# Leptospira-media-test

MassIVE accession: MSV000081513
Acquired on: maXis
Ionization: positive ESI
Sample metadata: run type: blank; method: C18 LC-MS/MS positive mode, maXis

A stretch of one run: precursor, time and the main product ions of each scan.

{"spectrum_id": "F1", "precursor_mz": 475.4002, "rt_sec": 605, "moz": [121.0132, 137.0074, 138.0103, 139.0223, 153.0038, 155.0185, 156.0198, 156.9997, 170.9796, 171.0137, 172.0146, 173.0139, 189.0238, 223.1170, 239.1136, 391.3073, 392.3110, 475.3981], "RelativeIntensity": [11, 23, 5, 4, 29, 35, 5, 3, 3, 100, 21, 8, 6, 15, 7, 10, 5, 7]}

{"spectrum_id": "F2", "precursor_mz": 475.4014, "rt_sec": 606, "moz": [121.0140, 137.0079, 139.0255, 153.0028, 154.0021, 155.0193, 156.0194, 157.0161, 171.0140, 172.0138, 173.0135, 189.0229, 221.1038, 223.1188, 239.1122, 391.3074, 392.3099, 475.4035], "RelativeIntensity": [10, 18, 7, 31, 3, 33, 8, 3, 100, 13, 6, 3, 3, 9, 9, 9, 5, 10]}

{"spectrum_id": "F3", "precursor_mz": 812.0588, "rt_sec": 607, "moz": [87.0440, 115.0756, 117.0929, 157.1194, 175.1340, 200.1212, 239.0932, 299.0617, 355.0699, 417.2439, 475.2926, 531.2844, 533.3337, 591.3724, 649.4142, 707.4739, 765.5067, 791.5274], "RelativeIntensity": [32, 45, 56, 56, 34, 36, 48, 89, 100, 70, 53, 35, 69, 36, 58, 32, 38, 42]}

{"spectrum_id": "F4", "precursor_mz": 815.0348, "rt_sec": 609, "moz": [99.0818, 167.0548, 239.0945, 285.0098, 299.0597, 355.0716, 356.0705, 359.0280, 417.2427, 418.9997, 475.2849, 489.0670, 533.3340, 591.3704, 649.4270, 765.5004, 791.5284, 815.0357], "RelativeIntensity": [6, 13, 24, 8, 20, 28, 8, 13, 14, 7, 11, 6, 6, 8, 12, 8, 6, 100]}

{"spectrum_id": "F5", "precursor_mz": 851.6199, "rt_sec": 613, "moz": [108.0858, 115.0759, 117.0906, 157.1217, 175.1321, 223.0641, 285.0082, 299.0609, 300.0612, 355.0700, 356.0701, 357.0653, 359.0283, 371.1006, 372.1033, 373.0963, 429.0903, 445.1217], "RelativeIntensity": [21, 12, 15, 14, 16, 24, 12, 36, 12, 100, 32, 19, 36, 54, 17, 13, 34, 14]}

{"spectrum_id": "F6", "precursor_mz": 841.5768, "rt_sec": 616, "moz": [87.0441, 117.0943, 157.1208, 175.1356, 359.2035, 417.2415, 475.2895, 531.3145, 533.3297, 591.3690, 649.4175, 650.4251, 707.4602, 765.4899, 823.5303], "RelativeIntensity": [72, 43, 23, 31, 22, 31, 100, 37, 37, 42, 40, 42, 29, 38, 23]}

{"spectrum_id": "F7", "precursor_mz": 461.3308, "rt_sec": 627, "moz": [137.0141, 155.0152, 157.0055, 171.0131, 172.0143, 173.0141, 193.0155, 209.0127, 211.0276, 212.0275, 213.0190, 225.0421, 226.0429, 227.0218, 228.0198, 229.0169, 299.0606, 461.3256], "RelativeIntensity": [5, 9, 6, 26, 21, 12, 9, 8, 100, 11, 8, 91, 19, 94, 16, 9, 5, 33]}

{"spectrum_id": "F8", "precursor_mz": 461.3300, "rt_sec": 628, "moz": [157.0170, 171.0126, 172.0160, 173.0136, 207.0322, 209.0114, 210.0089, 211.0274, 212.0275, 213.0238, 225.0419, 226.0444, 227.0228, 228.0227, 229.0184, 245.0348, 299.0624, 461.3289], "RelativeIntensity": [4, 23, 12, 9, 4, 8, 4, 86, 12, 6, 100, 21, 75, 14, 11, 8, 6, 23]}

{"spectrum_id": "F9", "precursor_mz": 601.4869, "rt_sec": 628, "moz": [194.9957, 197.0111, 198.9915, 210.9915, 213.0071, 214.0086, 214.9877, 216.9987, 228.9998, 231.0154, 232.9956, 247.0101, 249.0194, 267.0893, 281.1026, 301.0970, 435.2738, 601.4856], "RelativeIntensity": [12, 39, 14, 9, 40, 12, 20, 10, 42, 9, 22, 20, 8, 19, 17, 9, 11, 100]}

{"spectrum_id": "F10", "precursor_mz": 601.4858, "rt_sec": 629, "moz": [197.0104, 198.0144, 198.9948, 210.9904, 213.0057, 214.0032, 214.9832, 229.0009, 230.0006, 231.0133, 232.9964, 247.0118, 267.0881, 268.0906, 281.1062, 283.0823, 558.0162, 601.4838], "RelativeIntensity": [48, 12, 21, 13, 65, 7, 17, 39, 12, 15, 15, 32, 18, 8, 13, 8, 11, 100]}

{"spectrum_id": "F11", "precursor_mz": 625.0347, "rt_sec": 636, "moz": [477.9902, 540.0061, 558.0173, 622.0288, 623.0322], "RelativeIntensity": [4, 10, 3, 100, 19]}

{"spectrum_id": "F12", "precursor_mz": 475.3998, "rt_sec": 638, "moz": [121.0119, 137.0076, 139.0229, 153.0034, 155.0179, 156.0205, 171.0138, 172.0139, 173.0101, 189.0243, 223.1171, 224.1147, 239.1136, 307.1106, 363.1747, 391.3054, 392.3114, 475.4002], "RelativeIntensity": [6, 16, 3, 26, 27, 4, 100, 8, 8, 3, 10, 3, 7, 3, 3, 9, 3, 8]}
